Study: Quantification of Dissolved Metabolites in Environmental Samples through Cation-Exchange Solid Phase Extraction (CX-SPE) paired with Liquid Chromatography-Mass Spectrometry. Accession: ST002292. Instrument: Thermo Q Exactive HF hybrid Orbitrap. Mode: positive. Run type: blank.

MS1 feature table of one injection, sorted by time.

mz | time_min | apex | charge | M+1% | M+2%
245.942 | 10.40 | 1.9e4 | - | - | -
233.915 | 10.40 | 1.5e4 | - | - | -
235.100 | 10.41 | 6.6e4 | - | - | -
435.048 | 10.41 | 3.3e4 | - | - | -
93.035 | 10.41 | 2.0e4 | - | - | -
105.045 | 10.43 | 9.4e4 | - | - | -
106.053 | 10.43 | 5.4e4 | - | - | -
352.260 | 10.43 | 1.9e4 | - | - | -
147.055 | 10.43 | 1.8e4 | - | - | -
223.960 | 10.45 | 5.7e4 | - | - | -
466.991 | 10.45 | 2.2e4 | - | - | -
349.994 | 10.46 | 2.5e4 | - | - | -
340.042 | 10.46 | 2.0e4 | - | - | -
504.124 | 10.46 | 1.9e4 | - | - | -
216.124 | 10.46 | 1.8e4 | - | - | -
202.180 | 10.46 | 1.7e4 | - | - | -
137.082 | 10.48 | 6.8e4 | - | - | -
208.119 | 10.48 | 4.0e4 | - | - | -
178.109 | 10.48 | 3.5e4 | - | - | -
183.124 | 10.48 | 3.1e4 | - | - | -
164.093 | 10.48 | 2.4e4 | - | - | -
180.113 | 10.48 | 2.1e4 | - | - | -
199.119 | 10.48 | 1.9e4 | - | - | -
134.081 | 10.48 | 1.9e4 | - | - | -
137.108 | 10.48 | 1.7e4 | - | - | -
205.069 | 10.48 | 1.7e4 | - | - | -
191.093 | 10.48 | 1.7e4 | - | - | -
266.173 | 10.48 | 1.6e4 | - | - | -
147.077 | 10.48 | 1.5e4 | - | - | -
105.045 | 10.50 | 7.7e4 | - | - | -
89.035 | 10.51 | 2.3e4 | - | - | -
61.042 | 10.51 | 1.7e4 | - | - | -
150.092 | 10.51 | 1.7e4 | - | - | -
166.087 | 10.51 | 1.6e4 | - | - | -
130.098 | 10.53 | 8.4e4 | - | - | -
128.118 | 10.53 | 4.8e4 | - | - | -
155.093 | 10.53 | 4.0e4 | - | - | -
448.194 | 10.53 | 3.6e4 | - | - | -
167.129 | 10.53 | 2.8e4 | - | - | -
193.109 | 10.53 | 2.8e4 | - | - | -
116.082 | 10.53 | 2.7e4 | - | - | -
177.114 | 10.53 | 2.6e4 | - | - | -
154.134 | 10.53 | 2.4e4 | - | - | -
210.076 | 10.53 | 1.9e4 | - | - | -
172.108 | 10.53 | 1.9e4 | - | - | -
110.080 | 10.53 | 1.5e4 | - | - | -
88.088 | 10.55 | 4.2e4 | - | - | -
161.092 | 10.55 | 4.2e4 | - | - | -
74.080 | 10.55 | 2.7e4 | - | - | -
217.120 | 10.55 | 2.3e4 | - | - | -
158.129 | 10.55 | 2.1e4 | - | - | -
171.124 | 10.55 | 2.0e4 | - | - | -
82.049 | 10.55 | 1.7e4 | - | - | -
100.040 | 10.55 | 1.6e4 | - | - | -
152.029 | 10.56 | 7.1e4 | - | - | -
385.099 | 10.56 | 5.5e4 | - | - | -
204.033 | 10.56 | 3.8e4 | - | - | -
353.042 | 10.58 | 5.6e4 | - | - | -
141.955 | 10.58 | 4.3e4 | - | - | -
275.278 | 10.58 | 1.9e4 | - | - | -
564.131 | 10.58 | 1.8e4 | - | - | -
198.186 | 10.58 | 1.6e4 | - | - | -
229.199 | 10.58 | 1.5e4 | - | - | -
227.139 | 10.58 | 1.5e4 | - | - | -
114.103 | 10.59 | 1.1e5 | - | - | -
102.067 | 10.59 | 8.1e4 | - | - | -
169.109 | 10.59 | 6.3e4 | - | - | -
153.114 | 10.59 | 5.9e4 | - | - | -
170.129 | 10.59 | 4.0e4 | - | - | -
139.098 | 10.59 | 3.7e4 | - | - | -
207.124 | 10.59 | 2.7e4 | - | - | -
127.098 | 10.59 | 2.5e4 | - | - | -
129.041 | 10.59 | 2.4e4 | - | - | -
113.083 | 10.59 | 2.2e4 | - | - | -
121.076 | 10.59 | 2.0e4 | - | - | -
86.072 | 10.59 | 2.0e4 | - | - | -
196.119 | 10.59 | 1.9e4 | - | - | -
163.937 | 10.59 | 1.8e4 | - | - | -
127.050 | 10.59 | 1.7e4 | - | - | -
181.145 | 10.59 | 1.7e4 | - | - | -
114.055 | 10.59 | 1.5e4 | - | - | -
176.092 | 10.61 | 2.2e4 | - | - | -
174.011 | 10.62 | 1.0e5 | - | - | -
106.053 | 10.62 | 4.6e4 | - | - | -
133.064 | 10.62 | 2.1e4 | - | - | -
394.234 | 10.62 | 1.7e4 | - | - | -
252.144 | 10.64 | 6.0e4 | - | - | -
176.140 | 10.64 | 1.9e4 | - | - | -
210.113 | 10.64 | 1.8e4 | - | - | -
120.081 | 10.64 | 1.7e4 | - | - | -
596.187 | 10.64 | 1.6e4 | - | - | -
447.692 | 10.66 | 7.9e4 | - | - | -
150.113 | 10.66 | 1.5e4 | - | - | -
515.988 | 10.67 | 1.8e4 | - | - | -
189.087 | 10.71 | 2.3e4 | - | - | -
315.301 | 10.71 | 1.9e4 | - | - | -
84.081 | 10.71 | 1.5e4 | - | - | -
403.594 | 10.72 | 1.8e4 | - | - | -
135.044 | 10.72 | 1.7e4 | - | - | -
115.123 | 10.74 | 4.8e4 | - | - | -
398.000 | 10.74 | 1.6e4 | - | - | -
212.898 | 10.74 | 1.6e4 | - | - | -
94.053 | 10.74 | 1.6e4 | - | - | -
162.076 | 10.75 | 2.1e4 | - | - | -
351.991 | 10.77 | 1.7e4 | - | - | -
64.017 | 10.79 | 1.1e5 | - | - | -
314.018 | 10.79 | 4.8e4 | - | - | -
374.029 | 10.79 | 1.9e4 | - | - | -
466.991 | 10.79 | 1.9e4 | - | - | -
186.222 | 10.79 | 1.6e4 | - | - | -
106.053 | 10.80 | 4.4e4 | - | - | -
133.063 | 10.82 | 1.9e4 | - | - | -
291.069 | 10.82 | 1.6e4 | - | - | -
99.067 | 10.83 | 2.6e4 | - | - | -
185.140 | 10.83 | 1.8e4 | - | - | -
115.095 | 10.83 | 1.6e4 | - | - | -
242.223 | 10.83 | 1.6e4 | - | - | -
141.077 | 10.85 | 2.1e4 | - | - | -
74.080 | 10.85 | 2.0e4 | - | - | -
208.120 | 10.85 | 1.8e4 | - | - | -
91.042 | 10.85 | 1.7e4 | - | - | -
127.051 | 10.85 | 1.5e4 | - | - | -
179.065 | 10.88 | 3.4e4 | - | - | -
340.042 | 10.88 | 2.2e4 | - | - | -
160.108 | 10.88 | 1.9e4 | - | - | -
102.075 | 10.88 | 1.8e4 | - | - | -
151.050 | 10.88 | 1.8e4 | - | - | -
216.124 | 10.88 | 1.7e4 | - | - | -
98.080 | 10.88 | 1.6e4 | - | - | -
296.045 | 10.90 | 2.2e4 | - | - | -
336.326 | 10.90 | 1.9e4 | - | - | -
137.108 | 10.90 | 1.8e4 | - | - | -
489.991 | 10.90 | 1.6e4 | - | - | -
176.140 | 10.91 | 1.8e4 | - | - | -
250.178 | 10.91 | 1.6e4 | - | - | -
133.062 | 10.93 | 2.5e4 | - | - | -
112.095 | 10.95 | 2.2e4 | - | - | -
154.134 | 10.95 | 2.1e4 | - | - | -
183.124 | 10.95 | 2.0e4 | - | - | -
130.098 | 10.96 | 6.2e4 | - | - | -
174.088 | 10.96 | 3.1e4 | - | - | -
139.098 | 10.96 | 2.9e4 | - | - | -
146.081 | 10.96 | 1.8e4 | - | - | -
266.173 | 10.96 | 1.7e4 | - | - | -
90.056 | 11.00 | 1.3e5 | - | - | -
241.030 | 11.00 | 1.9e4 | - | - | -
662.039 | 11.04 | 1.7e4 | - | - | -
399.891 | 11.04 | 1.5e4 | - | - | -
147.077 | 11.06 | 1.6e4 | - | - | -
106.053 | 11.08 | 4.8e4 | - | - | -
195.040 | 11.09 | 1.8e4 | - | - | -
296.044 | 11.09 | 1.8e4 | - | - | -
615.262 | 11.09 | 1.6e4 | - | - | -
142.061 | 11.09 | 1.5e4 | - | - | -
501.111 | 11.11 | 7.6e4 | - | - | -
196.061 | 11.11 | 4.0e4 | - | - | -
450.951 | 11.11 | 2.8e4 | - | - | -
722.510 | 11.11 | 2.0e4 | - | - | -
131.118 | 11.11 | 1.8e4 | - | - | -
587.750 | 11.11 | 1.5e4 | - | - | -
130.098 | 11.12 | 6.3e4 | - | - | -
469.996 | 11.12 | 5.0e4 | - | - | -
169.109 | 11.12 | 3.9e4 | - | - | -
116.082 | 11.12 | 2.8e4 | - | - | -
156.113 | 11.12 | 2.5e4 | - | - | -
99.067 | 11.12 | 2.4e4 | - | - | -
184.108 | 11.12 | 2.3e4 | - | - | -
123.067 | 11.12 | 2.1e4 | - | - | -
207.124 | 11.12 | 2.1e4 | - | - | -
180.102 | 11.12 | 1.9e4 | - | - | -
113.060 | 11.12 | 1.9e4 | - | - | -
640.056 | 11.12 | 1.9e4 | - | - | -
160.108 | 11.12 | 1.8e4 | - | - | -
185.140 | 11.12 | 1.8e4 | - | - | -
169.097 | 11.12 | 1.8e4 | - | - | -
134.081 | 11.12 | 1.5e4 | - | - | -
428.970 | 11.14 | 3.3e4 | - | - | -
559.164 | 11.14 | 2.6e4 | - | - | -
224.100 | 11.14 | 2.1e4 | - | - | -
316.189 | 11.16 | 2.0e4 | - | - | -
112.062 | 11.16 | 1.8e4 | - | - | -
153.066 | 11.16 | 1.7e4 | - | - | -
118.069 | 11.17 | 1.6e4 | - | - | -
148.112 | 11.21 | 1.7e4 | - | - | -
181.097 | 11.24 | 1.6e4 | - | - | -
318.301 | 11.24 | 1.6e4 | - | - | -
279.903 | 11.25 | 1.8e4 | - | - | -
156.113 | 11.25 | 1.6e4 | - | - | -
213.094 | 11.27 | 5.4e4 | - | - | -
274.996 | 11.27 | 4.4e4 | - | - | -
132.077 | 11.27 | 2.4e4 | - | - | -
157.134 | 11.27 | 2.0e4 | - | - | -
296.978 | 11.27 | 1.6e4 | - | - | -
144.077 | 11.29 | 4.7e4 | - | - | -
115.051 | 11.29 | 1.8e4 | - | - | -
175.098 | 11.29 | 1.7e4 | - | - | -
135.055 | 11.32 | 1.7e4 | - | - | -
144.113 | 11.33 | 2.1e4 | - | - | -
116.082 | 11.33 | 1.8e4 | - | - | -
88.088 | 11.33 | 1.7e4 | - | - | -
335.979 | 11.33 | 1.6e4 | - | - | -
257.165 | 11.37 | 1.8e4 | - | - | -
131.126 | 11.37 | 1.7e4 | - | - | -
421.200 | 11.37 | 1.6e4 | - | - | -
112.040 | 11.43 | 2.3e4 | - | - | -
136.076 | 11.43 | 1.6e4 | - | - | -
85.040 | 11.43 | 1.5e4 | - | - | -
564.144 | 11.52 | 3.5e4 | - | - | -
167.107 | 11.52 | 1.5e4 | - | - | -
352.059 | 11.53 | 5.3e4 | - | - | -
213.094 | 11.53 | 4.2e4 | - | - | -
586.126 | 11.53 | 3.4e4 | - | - | -
412.993 | 11.53 | 1.8e4 | - | - | -
608.108 | 11.55 | 3.8e4 | - | - | -
353.207 | 11.55 | 1.5e4 | - | - | -
352.260 | 11.55 | 1.5e4 | - | - | -
141.047 | 11.58 | 6.6e4 | - | - | -
133.064 | 11.58 | 2.4e4 | - | - | -
241.030 | 11.58 | 1.7e4 | - | - | -
302.991 | 11.58 | 1.6e4 | - | - | -
431.033 | 11.60 | 6.7e4 | - | - | -
474.997 | 11.60 | 5.0e4 | - | - | -
140.034 | 11.60 | 3.2e4 | - | - | -
291.069 | 11.60 | 2.2e4 | - | - | -
454.978 | 11.60 | 2.0e4 | - | - | -
338.958 | 11.60 | 1.8e4 | - | - | -
453.015 | 11.62 | 6.4e4 | - | - | -
419.001 | 11.62 | 5.7e4 | - | - | -
140.057 | 11.62 | 2.3e4 | - | - | -
339.621 | 11.62 | 1.6e4 | - | - | -
105.045 | 11.63 | 8.9e4 | - | - | -
296.044 | 11.63 | 1.6e4 | - | - | -
401.248 | 11.66 | 1.6e4 | - | - | -
225.087 | 11.70 | 3.2e4 | - | - | -
232.980 | 11.70 | 1.6e4 | - | - | -
167.107 | 11.70 | 1.6e4 | - | - | -
106.050 | 11.71 | 5.0e4 | - | - | -
210.998 | 11.71 | 3.4e4 | - | - | -
151.050 | 11.71 | 1.9e4 | - | - | -
131.163 | 11.71 | 1.9e4 | - | - | -
93.035 | 11.76 | 1.5e4 | - | - | -
90.056 | 11.78 | 1.1e5 | - | - | -
112.062 | 11.81 | 5.4e4 | - | - | -
132.077 | 11.81 | 4.9e4 | - | - | -
245.079 | 11.81 | 4.3e4 | - | - | -
130.098 | 11.81 | 4.2e4 | - | - | -
144.113 | 11.81 | 3.1e4 | - | - | -
120.056 | 11.81 | 2.9e4 | - | - | -
153.114 | 11.81 | 2.8e4 | - | - | -
137.082 | 11.81 | 2.6e4 | - | - | -
88.088 | 11.81 | 2.2e4 | - | - | -
144.081 | 11.81 | 2.0e4 | - | - | -
84.081 | 11.81 | 2.0e4 | - | - | -
170.129 | 11.81 | 1.8e4 | - | - | -
374.029 | 11.81 | 1.8e4 | - | - | -
134.097 | 11.81 | 1.7e4 | - | - | -
120.081 | 11.81 | 1.7e4 | - | - | -
130.061 | 11.81 | 1.7e4 | - | - | -
137.071 | 11.81 | 1.6e4 | - | - | -
100.051 | 11.81 | 1.6e4 | - | - | -
185.140 | 11.81 | 1.6e4 | - | - | -
117.066 | 11.83 | 7.8e4 | - | - | -
96.056 | 11.83 | 5.9e4 | - | - | -
103.051 | 11.83 | 5.7e4 | - | - | -
97.051 | 11.83 | 1.9e4 | - | - | -
108.045 | 11.83 | 1.8e4 | - | - | -
229.199 | 11.83 | 1.7e4 | - | - | -
335.979 | 11.83 | 1.5e4 | - | - | -
118.069 | 11.84 | 1.6e4 | - | - | -
106.066 | 11.86 | 2.0e4 | - | - | -
410.001 | 11.88 | 1.9e4 | - | - | -
76.040 | 11.89 | 7.2e4 | - | - | -
87.045 | 11.89 | 2.2e4 | - | - | -
121.076 | 11.89 | 1.5e4 | - | - | -
219.048 | 11.91 | 2.0e4 | - | - | -
352.260 | 11.91 | 1.7e4 | - | - | -
67.030 | 11.91 | 1.6e4 | - | - | -
360.150 | 11.96 | 3.1e4 | - | - | -
153.077 | 11.96 | 1.9e4 | - | - | -
266.173 | 11.96 | 1.5e4 | - | - | -
148.061 | 11.97 | 4.9e4 | - | - | -
365.106 | 11.99 | 7.0e4 | - | - | -
464.993 | 11.99 | 1.9e4 | - | - | -
178.946 | 11.99 | 1.6e4 | - | - | -
115.051 | 11.99 | 1.5e4 | - | - | -
438.830 | 12.02 | 1.8e4 | - | - | -
291.069 | 12.02 | 1.7e4 | - | - | -
300.885 | 12.09 | 7.1e4 | - | - | -
356.881 | 12.09 | 3.9e4 | - | - | -
338.870 | 12.09 | 2.2e4 | - | - | -
396.917 | 12.09 | 2.1e4 | - | - | -
401.888 | 12.09 | 1.8e4 | - | - | -
378.863 | 12.10 | 2.8e4 | - | - | -
103.956 | 12.10 | 1.8e4 | - | - | -
474.894 | 12.10 | 1.6e4 | - | - | -
230.248 | 12.10 | 1.6e4 | - | - | -
218.937 | 12.12 | 8.8e4 | - | - | -
382.877 | 12.12 | 2.8e4 | - | - | -
399.891 | 12.12 | 2.2e4 | - | - | -
304.900 | 12.12 | 1.6e4 | - | - | -
317.997 | 12.14 | 1.7e4 | - | - | -
275.278 | 12.14 | 1.6e4 | - | - | -
176.103 | 12.15 | 3.3e4 | - | - | -
615.262 | 12.15 | 1.5e4 | - | - | -
137.082 | 12.15 | 1.5e4 | - | - | -
240.919 | 12.17 | 4.1e4 | - | - | -
322.867 | 12.17 | 2.6e4 | - | - | -
278.903 | 12.19 | 1.3e5 | - | - | -
276.895 | 12.19 | 2.7e4 | - | - | -
336.862 | 12.19 | 2.2e4 | - | - | -
199.991 | 12.19 | 2.0e4 | - | - | -
280.900 | 12.19 | 1.6e4 | - | - | -
360.852 | 12.19 | 1.5e4 | - | - | -
133.064 | 12.22 | 1.9e4 | - | - | -
80.949 | 12.23 | 1.0e5 | - | - | -
223.015 | 12.23 | 3.3e4 | - | - | -
103.062 | 12.23 | 2.5e4 | - | - | -
279.903 | 12.23 | 2.0e4 | - | - | -
262.901 | 12.23 | 1.6e4 | - | - | -
140.959 | 12.25 | 7.7e4 | - | - | -
178.009 | 12.25 | 2.7e4 | - | - | -
201.033 | 12.27 | 1.2e5 | - | - | -
400.888 | 12.27 | 5.9e4 | - | - | -
89.108 | 12.27 | 1.5e4 | - | - | -
161.129 | 12.28 | 5.1e4 | - | - | -
134.045 | 12.28 | 4.7e4 | - | - | -
114.103 | 12.28 | 3.5e4 | - | - | -
139.098 | 12.28 | 1.7e4 | - | - | -
88.040 | 12.28 | 1.6e4 | - | - | -
82.946 | 12.30 | 3.7e4 | - | - | -
588.248 | 12.30 | 1.6e4 | - | - | -
422.870 | 12.32 | 1.5e4 | - | - | -
130.098 | 12.35 | 3.6e4 | - | - | -
88.088 | 12.35 | 2.4e4 | - | - | -
116.082 | 12.35 | 2.1e4 | - | - | -
100.051 | 12.35 | 1.6e4 | - | - | -
274.996 | 12.37 | 6.7e4 | - | - | -
486.085 | 12.38 | 1.9e4 | - | - | -
120.941 | 12.38 | 1.9e4 | - | - | -
316.023 | 12.40 | 3.7e4 | - | - | -
290.884 | 12.40 | 1.7e4 | - | - | -
336.971 | 12.40 | 1.6e4 | - | - | -
296.978 | 12.41 | 2.8e4 | - | - | -
98.985 | 12.41 | 1.5e4 | - | - | -
133.063 | 12.43 | 1.7e4 | - | - | -
347.139 | 12.45 | 1.1e5 | 1 | 15 | -
294.952 | 12.45 | 4.6e4 | - | - | -
238.993 | 12.48 | 1.9e4 | - | - | -
148.935 | 12.48 | 1.6e4 | - | - | -
206.046 | 12.48 | 1.5e4 | - | - | -
252.025 | 12.50 | 4.9e4 | - | - | -
587.249 | 12.50 | 4.4e4 | - | - | -
354.027 | 12.53 | 1.5e4 | - | - | -
120.081 | 12.60 | 1.5e4 | - | - | -
213.094 | 12.65 | 2.7e4 | - | - | -
89.042 | 12.66 | 2.1e4 | - | - | -
477.104 | 12.66 | 1.6e4 | - | - | -
371.187 | 12.68 | 1.4e5 | - | - | -
483.111 | 12.68 | 9.9e4 | - | - | -
337.154 | 12.68 | 4.1e4 | - | - | -
379.150 | 12.68 | 3.4e4 | - | - | -
398.125 | 12.68 | 3.0e4 | - | - | -
374.195 | 12.68 | 3.0e4 | - | - | -
587.751 | 12.68 | 2.7e4 | - | - | -
629.093 | 12.68 | 2.0e4 | - | - | -
567.093 | 12.68 | 1.5e4 | - | - | -
461.129 | 12.69 | 1.0e5 | - | - | -
588.233 | 12.69 | 1.0e5 | - | - | -
435.105 | 12.69 | 8.6e4 | - | - | -
393.120 | 12.69 | 5.5e4 | - | - | -
505.093 | 12.69 | 3.5e4 | - | - | -
437.102 | 12.69 | 2.9e4 | - | - | -
457.087 | 12.69 | 2.7e4 | - | - | -
610.215 | 12.69 | 2.3e4 | - | - | -
182.045 | 12.69 | 1.7e4 | - | - | -
121.966 | 12.69 | 1.6e4 | - | - | -
789.260 | 12.69 | 1.5e4 | - | - | -
731.303 | 12.71 | 1.8e4 | - | - | -
274.038 | 12.78 | 2.7e4 | - | - | -
288.976 | 12.81 | 1.9e4 | - | - | -
246.964 | 12.84 | 4.2e4 | - | - | -
244.972 | 12.84 | 2.1e4 | - | - | -
228.033 | 12.84 | 1.7e4 | - | - | -
224.982 | 12.84 | 1.7e4 | - | - | -
458.052 | 12.84 | 1.7e4 | - | - | -
162.998 | 12.87 | 2.6e4 | - | - | -
127.025 | 12.89 | 9.0e4 | - | - | -
400.093 | 12.89 | 5.9e4 | - | - | -
333.039 | 12.89 | 5.4e4 | - | - | -
311.057 | 12.89 | 5.3e4 | - | - | -
355.021 | 12.89 | 5.0e4 | - | - | -
204.979 | 12.89 | 3.8e4 | - | - | -
247.997 | 12.89 | 2.8e4 | - | - | -
224.973 | 12.89 | 1.7e4 | - | - | -
272.987 | 12.89 | 1.6e4 | - | - | -
378.952 | 12.89 | 1.5e4 | - | - | -
294.969 | 12.91 | 8.5e4 | - | - | -
378.111 | 12.91 | 6.4e4 | - | - | -
184.980 | 12.91 | 3.8e4 | - | - | -
334.962 | 12.91 | 3.4e4 | - | - | -
